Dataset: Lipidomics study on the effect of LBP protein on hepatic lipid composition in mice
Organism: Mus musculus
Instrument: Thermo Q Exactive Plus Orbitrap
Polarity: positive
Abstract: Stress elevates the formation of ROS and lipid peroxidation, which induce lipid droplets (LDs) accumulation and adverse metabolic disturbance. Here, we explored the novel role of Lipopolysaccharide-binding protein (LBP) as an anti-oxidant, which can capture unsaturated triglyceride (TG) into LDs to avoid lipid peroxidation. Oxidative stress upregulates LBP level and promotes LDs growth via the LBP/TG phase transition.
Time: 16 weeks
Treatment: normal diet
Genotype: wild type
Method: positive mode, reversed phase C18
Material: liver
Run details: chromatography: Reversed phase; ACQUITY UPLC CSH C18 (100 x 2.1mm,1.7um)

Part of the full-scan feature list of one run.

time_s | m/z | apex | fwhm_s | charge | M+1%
2 | 829.7289 | 4.9e4 | 38 | - | -
5 | 874.7894 | 2.4e5 | 7 | - | -
5 | 881.7611 | 1.9e5 | 9 | 1 | 62
5 | 879.7456 | 1.6e5 | 8 | 1 | 57
5 | 902.8204 | 1.3e5 | 16 | 1 | 68
5 | 872.7743 | 6.7e4 | 17 | - | -
5 | 906.8492 | 5.3e4 | 8 | - | -
5 | 898.7373 | 5.2e4 | 18 | - | -
5 | 853.7298 | 5.1e4 | 18 | - | -
5 | 907.7765 | 5.0e4 | 8 | - | -
5 | 849.7777 | 4.8e4 | 18 | - | -
6 | 760.5886 | 2.2e5 | 7 | 1 | 54
6 | 758.5736 | 2.1e5 | 5 | - | -
6 | 782.5729 | 1.8e5 | 8 | - | -
6 | 786.6042 | 1.5e5 | 5 | - | -
6 | 810.6051 | 9.5e4 | 8 | - | -
6 | 806.5734 | 9.4e4 | 6 | - | -
19 | 210.1347 | 2.6e5 | 6 | - | -
27 | 760.5884 | 9.5e5 | 8 | - | -
44 | 758.5734 | 1.6e5 | 12 | 1 | 43
44 | 760.5880 | 1.4e5 | 12 | - | -
44 | 228.1062 | 1.4e5 | 7 | - | -
44 | 806.5730 | 7.7e4 | 12 | - | -
44 | 786.6045 | 7.4e4 | 9 | - | -
48 | 258.0988 | 1.2e5 | 8 | - | -
52 | 904.8351 | 2.1e5 | 4 | - | -
53 | 225.2099 | 7.9e5 | 5 | - | -
53 | 313.1262 | 6.6e5 | 4 | - | -
55 | 512.1040 | 1.0e6 | 6 | - | -
55 | 432.1726 | 8.9e5 | 9 | - | -
55 | 241.0801 | 6.8e5 | 6 | - | -
55 | 334.1116 | 5.9e5 | 8 | - | -
55 | 406.1329 | 5.8e5 | 5 | - | -
55 | 335.0958 | 5.6e5 | 9 | - | -
55 | 450.1290 | 5.5e5 | 6 | - | -
55 | 413.1253 | 5.4e5 | 4 | - | -
55 | 247.0585 | 4.5e5 | 4 | - | -
55 | 613.2844 | 4.0e5 | 5 | - | -
55 | 427.1406 | 3.7e5 | 4 | - | -
56 | 277.0902 | 1.0e6 | 8 | - | -
